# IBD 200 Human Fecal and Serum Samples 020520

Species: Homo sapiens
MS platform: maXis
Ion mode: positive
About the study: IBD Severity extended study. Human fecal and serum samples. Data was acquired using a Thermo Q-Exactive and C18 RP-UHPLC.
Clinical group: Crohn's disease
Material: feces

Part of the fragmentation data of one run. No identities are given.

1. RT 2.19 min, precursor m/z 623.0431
s [30-100%]: 540.0060; 477.9894; 558.0174
m [10-30%]: 475.9937; 393.9694; 541.0124; 455.9850; 415.9737; 413.9745
w [0-10%]: 289.9393

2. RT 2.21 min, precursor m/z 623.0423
s [30-100%]: 540.0056; 558.0165; 477.9898
m [10-30%]: 455.9891; 393.9701; 475.9925; 413.9763; 415.9728
w [0-10%]: 541.0088; 331.9530; 289.9400; 494.0041

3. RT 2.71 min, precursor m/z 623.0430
s [30-100%]: 540.0073; 477.9895
m [10-30%]: 558.0178; 475.9956; 455.9886; 393.9703; 413.9745
w [0-10%]: 415.9729; 541.0071; 457.9851; 331.9532; 351.9600; 353.9549; 559.0184

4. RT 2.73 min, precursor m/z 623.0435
s [30-100%]: 540.0052; 477.9882; 558.0171
m [10-30%]: 475.9932; 455.9848; 393.9712; 541.0107; 415.9743; 413.9765
w [0-10%]: 331.9540; 248.9788; 291.9374; 311.9449

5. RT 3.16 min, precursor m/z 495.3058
s [30-100%]: 155.1189; 421.2124; 466.2707; 253.0852; 112.1109; 225.0885; 478.2627; 350.1746; 422.2161; 452.2508; 467.2799; 129.1364; 479.2706; 100.0725; 229.2040; 271.1014; 407.2271
m [10-30%]: 363.0603; 368.1813; 171.1484; 369.1796; 361.0199

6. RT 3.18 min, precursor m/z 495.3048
s [30-100%]: 466.2688; 421.2123; 225.0905; 112.1114; 100.0755; 452.2563; 84.0802; 478.2710; 467.2783; 155.1159; 129.1375; 253.0852; 350.1762
m [10-30%]: 229.1990; 368.1859; 226.0906; 422.2099; 479.2711; 181.0614; 213.0865; 86.0917; 161.0668

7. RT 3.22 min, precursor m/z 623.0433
s [30-100%]: 540.0057; 477.9896; 558.0174
m [10-30%]: 475.9933; 455.9893; 393.9701; 541.0090; 415.9716
w [0-10%]: 413.9730; 331.9542; 351.9597; 457.9815; 478.9948; 289.9412; 353.9552; 559.0197

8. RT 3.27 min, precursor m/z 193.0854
s [30-100%]: 128.0487; 146.0583
m [10-30%]: 91.0541; 132.0427; 117.0554; 107.0492; 129.0514; 105.0432; 95.0507; 104.0476
w [0-10%]: 118.0630; 119.0528; 103.0539; 147.0616; 101.0398

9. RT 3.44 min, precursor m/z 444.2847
s [30-100%]: 206.1170
m [10-30%]: 207.1202; 205.1360; 72.0807; 276.2091; 220.1329; 442.2690; 107.0491
w [0-10%]: 425.2412; 277.1913; 110.0719; 273.0909; 86.0940; 115.0815; 149.0582; 223.1423; 315.1718; 73.0796

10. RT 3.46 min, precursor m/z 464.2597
s [30-100%]: 156.0464; 257.1407; 120.0799; 70.0637; 260.1403; 370.8778; 395.2286; 136.0755; 173.1254; 86.0946; 355.0378

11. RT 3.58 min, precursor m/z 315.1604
s [30-100%]: 120.0797
m [10-30%]: 315.1570; 293.1445
w [0-10%]: 121.0841; 166.0817; 205.0877; 207.0485; 197.1074; 84.0821; 251.0842; 93.0713; 262.1208; 233.0647; 272.1007; 278.0928

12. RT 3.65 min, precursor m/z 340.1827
s [30-100%]: 338.1734; 181.0449; 182.0502

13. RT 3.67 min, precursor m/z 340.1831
s [30-100%]: 340.1784; 131.0007; 337.6725; 295.1473; 318.1078; 110.0974; 274.8888

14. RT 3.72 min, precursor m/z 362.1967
s [30-100%]: 177.1127; 302.8848; 360.1848; 84.0817; 124.0729; 284.8801; 149.0134; 308.0009; 263.0594

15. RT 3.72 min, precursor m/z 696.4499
s [30-100%]: 133.0844; 89.0582; 622.0161
m [10-30%]: 361.1194; 177.1109; 652.2868

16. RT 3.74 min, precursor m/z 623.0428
s [30-100%]: 540.0054; 477.9881
m [10-30%]: 558.0189; 393.9698; 455.9872; 475.9948; 415.9691; 541.0059; 331.9520; 413.9780
w [0-10%]: 457.9794; 351.9598; 395.9644; 353.9518; 289.9433; 478.9886

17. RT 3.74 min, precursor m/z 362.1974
s [30-100%]: 284.8786; 84.0806; 320.8910; 323.2309; 289.1806; 239.0585; 291.9766; 305.1691; 252.9447

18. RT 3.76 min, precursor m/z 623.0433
s [30-100%]: 540.0043; 477.9873
m [10-30%]: 558.0175; 475.9948; 455.9857; 393.9692; 415.9713
w [0-10%]: 413.9778; 457.9812; 331.9539; 541.0071; 395.9652; 353.9509; 373.9607; 289.9450; 478.9915

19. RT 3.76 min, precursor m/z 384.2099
s [30-100%]: 381.6968; 133.0866; 382.1913; 89.0589; 359.6915; 144.0761; 313.9728; 296.2152

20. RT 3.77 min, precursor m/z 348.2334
s [30-100%]: 180.0996; 124.0741
m [10-30%]: 138.0910; 181.1026; 120.0783
w [0-10%]: 125.0793; 232.9332; 259.0127

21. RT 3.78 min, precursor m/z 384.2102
s [30-100%]: 381.7019; 382.1924; 89.0567; 147.1148; 341.1183; 140.0723; 245.1404; 313.2020; 116.0668; 200.0118

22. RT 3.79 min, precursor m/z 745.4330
s [30-100%]: 745.4231
w [0-10%]: 644.0063; 657.9236

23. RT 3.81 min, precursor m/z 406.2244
s [30-100%]: 403.7060; 404.2123; 205.0446; 277.0978; 120.0810; 149.0573; 132.1005; 133.0890; 377.6707; 117.9951

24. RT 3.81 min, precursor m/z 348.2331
s [30-100%]: 180.1009
m [10-30%]: 124.0751; 181.1038
w [0-10%]: 138.0910; 178.0870; 125.0754; 120.0806; 136.1133; 91.0516; 121.0858; 179.0887; 303.1821

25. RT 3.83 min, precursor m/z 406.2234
s [30-100%]: 149.0554; 124.0768; 403.7182; 86.0955; 213.0431; 314.3611

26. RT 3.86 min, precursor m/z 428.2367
s [30-100%]: 428.2307
w [0-10%]: 425.2175; 89.0565; 425.7230; 325.0234; 280.9503; 340.9071; 295.0636; 162.0511; 177.0065

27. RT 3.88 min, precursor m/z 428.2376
s [30-100%]: 425.7233; 426.2226; 235.1050; 425.2202
m [10-30%]: 366.8653; 166.0870; 89.0629; 403.2049; 370.3480; 207.0540; 180.0990; 251.0932; 143.1165; 306.8233; 403.7196; 233.0986; 318.8764

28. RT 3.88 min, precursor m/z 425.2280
s [30-100%]: 425.2224; 180.1059
m [10-30%]: 130.9986; 159.1115; 164.0694

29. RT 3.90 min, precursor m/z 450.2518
s [30-100%]: 221.1251; 308.1068; 151.0026; 447.2347; 86.0953; 143.1171; 110.0691; 447.7322; 89.0599; 271.0703

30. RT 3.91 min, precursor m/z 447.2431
s [30-100%]: 86.0957; 166.0860; 177.1044; 425.2497; 291.0641; 308.6714; 171.1105

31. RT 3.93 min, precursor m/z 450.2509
s [30-100%]: 447.2386; 447.7365; 144.0746; 133.0846; 349.1082; 448.2381; 164.0711; 400.1132; 434.2855; 171.1133; 87.0999; 287.1424; 246.2022

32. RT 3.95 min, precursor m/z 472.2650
s [30-100%]: 229.1539
m [10-30%]: 470.2539; 120.0798; 469.7459; 206.1172; 133.0872; 469.2460; 177.1064; 333.0909; 116.0695; 443.1424; 219.1504; 376.2155; 303.1882; 407.6811

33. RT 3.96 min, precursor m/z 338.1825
s [30-100%]: 164.0693; 136.0741; 124.0741
m [10-30%]: 137.0781; 165.0755
w [0-10%]: 182.0804; 330.9234; 183.0885; 298.9201; 122.0605; 312.9046; 125.0771; 108.0795; 275.9515; 98.9740

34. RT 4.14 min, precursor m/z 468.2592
s [30-100%]: 344.1717
m [10-30%]: 343.1653; 285.1596; 286.1656; 110.0710; 466.2896; 345.1735
w [0-10%]: 420.2871; 156.0797; 226.1404; 272.1265; 323.1384; 284.1509; 175.0288

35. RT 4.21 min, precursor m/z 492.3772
s [30-100%]: 474.3575; 475.3589
m [10-30%]: 128.0700
w [0-10%]: 234.0443; 120.0790; 185.1607; 233.1657; 490.1968; 298.0150; 338.9110

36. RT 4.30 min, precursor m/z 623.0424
s [30-100%]: 540.0047; 477.9901; 558.0154
m [10-30%]: 475.9937; 455.9856; 415.9737; 393.9701; 331.9510; 541.0137
w [0-10%]: 413.9776; 457.9810; 289.9413; 478.9854; 373.9600

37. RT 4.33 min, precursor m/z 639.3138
s [30-100%]: 345.1427
m [10-30%]: 470.2324; 346.1450
w [0-10%]: 229.1549; 515.2342; 347.1516; 333.1553; 398.1883; 622.0255; 245.1135; 516.1719; 602.0255; 355.1608; 480.2102; 471.2265; 301.1502; 226.1130; 263.1378; 91.0535; 358.1832

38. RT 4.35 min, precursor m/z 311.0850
s [30-100%]: 156.0753; 108.0436; 92.0489
m [10-30%]: 156.0098; 154.0596; 173.0574
w [0-10%]: 141.0513; 157.0795; 218.0232; 155.0677; 127.0497; 245.1019; 125.0582; 109.0463; 124.0497; 80.0489; 65.0388; 110.0591; 230.0780; 99.0544; 93.0533; 126.0648

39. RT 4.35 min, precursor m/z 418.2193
s [30-100%]: 294.1339
m [10-30%]: 295.1380; 249.1365; 235.1176
w [0-10%]: 121.0884; 234.1140; 120.0817; 293.1339; 123.0416; 250.1440; 220.0071; 248.9381; 317.0125

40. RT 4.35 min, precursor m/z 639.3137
s [30-100%]: 345.1421
m [10-30%]: 346.1490; 470.2289; 229.1494
w [0-10%]: 333.0603; 239.9308; 574.2458; 166.0851; 471.2343; 335.0643

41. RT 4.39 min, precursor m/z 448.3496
s [30-100%]: 430.3310; 431.3358
m [10-30%]: 128.0700
w [0-10%]: 428.3164; 432.3379; 100.0757; 161.1311; 273.2197; 255.2078; 412.3169; 413.3154; 140.1064; 383.2943; 429.3158; 274.2212; 82.0629; 110.0579; 121.1044; 430.2470; 178.1192

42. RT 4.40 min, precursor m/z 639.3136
s [30-100%]: 345.1454
m [10-30%]: 346.1451; 470.2299; 514.2230
w [0-10%]: 471.2345; 481.2468; 452.0648; 389.2110; 622.0278; 70.0648; 250.1454

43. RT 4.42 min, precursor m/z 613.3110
s [30-100%]: 365.1473
m [10-30%]: 490.2303; 366.1458; 313.1519
w [0-10%]: 491.2365; 202.0824; 343.1667; 367.1589; 325.1513; 314.1590; 279.1483; 321.1586; 219.1779; 466.2361; 326.1467

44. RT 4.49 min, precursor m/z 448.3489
s [30-100%]: 430.3307; 431.3343
m [10-30%]: 128.0695
w [0-10%]: 273.2202; 432.3381; 161.1319; 100.0750; 255.2114; 140.1062; 156.0999; 158.1148; 121.1009; 159.1154; 412.3229; 129.0730; 133.1003; 147.1167

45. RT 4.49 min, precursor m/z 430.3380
s [30-100%]: 128.0695
m [10-30%]: 273.2207; 255.2086; 129.0742; 413.3183; 156.0973; 119.0843
w [0-10%]: 161.1307; 81.0310; 100.0760; 140.1059; 118.0738; 159.1191; 133.0973; 110.0569; 127.0347; 357.0975; 331.2141; 162.0936; 162.1368

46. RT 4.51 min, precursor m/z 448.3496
s [30-100%]: 430.3312; 128.0695
m [10-30%]: 431.3340
w [0-10%]: 273.2200; 161.1319; 255.2098; 432.3386; 100.0751; 156.0999; 140.1061; 129.0741; 147.1151; 412.3235; 256.2101; 133.0987; 274.2228; 159.1154; 121.0991; 110.0599; 107.0849; 173.1319

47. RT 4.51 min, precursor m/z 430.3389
s [30-100%]: 128.0695
m [10-30%]: 273.2164; 147.1149; 100.0778; 161.1299; 255.2125; 110.0962; 190.0323; 91.0519; 188.9186
w [0-10%]: 310.9196; 412.3190; 131.0835; 187.1443

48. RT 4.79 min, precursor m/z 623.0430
s [30-100%]: 540.0062; 477.9898; 558.0146
m [10-30%]: 475.9958; 393.9700; 455.9846; 541.0085; 415.9719; 413.9741
w [0-10%]: 289.9407; 351.9585; 331.9509; 457.9821; 125.9904; 478.9875

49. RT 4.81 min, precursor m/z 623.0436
s [30-100%]: 540.0054; 477.9873
m [10-30%]: 558.0154; 455.9879; 475.9930; 393.9715; 415.9710; 541.0053
w [0-10%]: 331.9537; 413.9758; 351.9602; 289.9437

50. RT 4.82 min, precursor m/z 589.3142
s [30-100%]: 464.2195; 465.2237; 466.2344
m [10-30%]: 348.2082; 421.2302; 392.1923; 406.2068
w [0-10%]: 462.1878; 407.2179; 463.1994; 343.1562; 299.1382; 467.2355; 422.2387; 420.2241; 346.1954; 587.2871; 447.2076; 390.1823; 558.0125; 347.1936; 559.0144

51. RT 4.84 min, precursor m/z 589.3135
s [30-100%]: 464.2173; 465.2245; 466.2280; 348.2044
m [10-30%]: 589.3047; 406.2136; 421.2372; 392.1944; 447.2159; 346.1938; 89.0594
w [0-10%]: 405.2003; 463.2009; 467.2343; 462.2047; 333.1848; 301.1529; 349.2118; 133.0845; 407.2158; 404.2151; 422.2397

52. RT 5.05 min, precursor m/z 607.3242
s [30-100%]: 166.0843; 291.1727; 273.1580
m [10-30%]: 148.0738; 167.0891
w [0-10%]: 483.2231; 482.2263; 180.1010; 289.1556; 578.0097; 357.1398

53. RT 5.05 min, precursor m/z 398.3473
s [30-100%]: 396.3241
m [10-30%]: 98.0967
w [0-10%]: 253.1930; 136.9188; 213.1628; 164.1416

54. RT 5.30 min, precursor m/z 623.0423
s [30-100%]: 623.0339; 540.0057
m [10-30%]: 477.9888; 558.0201; 475.9937; 455.9869; 393.9687
w [0-10%]: 415.9723; 541.0098; 351.9582; 289.9417; 413.9752; 478.9936; 331.9518; 416.9623; 457.9852

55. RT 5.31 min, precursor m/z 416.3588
s [30-100%]: 161.1302; 398.3402; 255.2100; 273.2188
m [10-30%]: 147.1158; 399.3441; 124.1106; 159.1160; 107.0840; 414.3438; 119.0836; 295.1383; 189.1765; 167.0876; 105.0699

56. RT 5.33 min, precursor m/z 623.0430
s [30-100%]: 540.0070; 558.0140; 477.9878
m [10-30%]: 393.9713; 475.9926; 541.0083; 455.9865; 413.9770
w [0-10%]: 351.9568; 415.9688; 331.9520; 457.9852; 125.9919; 287.9473; 395.9655

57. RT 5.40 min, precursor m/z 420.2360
s [30-100%]: 295.1429; 166.0840
m [10-30%]: 130.0652; 296.1481; 180.1024
w [0-10%]: 164.0698; 277.1334; 280.1197; 297.1530; 124.0734; 229.1352; 235.1230; 133.0900; 417.3533; 130.9999; 178.9348

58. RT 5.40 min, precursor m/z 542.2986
s [30-100%]: 162.1117
m [10-30%]: 163.1161; 483.2164
w [0-10%]: 339.1838; 381.1936; 103.0363

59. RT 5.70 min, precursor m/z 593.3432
s [30-100%]: 180.1006; 303.1692
m [10-30%]: 343.1632; 468.2473
w [0-10%]: 304.1710; 181.1042; 344.1651; 124.0755; 490.8136; 123.0435; 179.0935; 99.9886; 308.8953; 301.1522; 506.1822; 470.2797

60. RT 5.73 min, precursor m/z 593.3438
s [30-100%]: 180.0998; 303.1692
m [10-30%]: 343.1649
w [0-10%]: 181.1035; 344.1713; 304.1716; 124.0744; 468.2518; 164.0696; 166.0846; 469.2483; 99.9853; 305.1752; 345.1729; 138.0889; 179.0954

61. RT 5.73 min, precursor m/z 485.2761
s [30-100%]: 162.1118
m [10-30%]: 163.1136; 103.0390; 426.1909
w [0-10%]: 427.1989; 177.1641; 278.1577

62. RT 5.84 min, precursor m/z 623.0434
s [30-100%]: 540.0051; 477.9873
m [10-30%]: 558.0153; 475.9955; 455.9869; 393.9703; 415.9727
w [0-10%]: 541.0063; 413.9746; 351.9581; 331.9496; 289.9368; 478.9892; 457.9860; 559.0162; 353.9541

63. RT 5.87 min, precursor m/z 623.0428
s [30-100%]: 540.0055; 477.9869
m [10-30%]: 558.0166; 475.9936; 393.9701; 455.9868; 413.9745; 541.0081
w [0-10%]: 415.9732; 351.9573; 331.9501; 395.9650; 457.9811; 478.9878
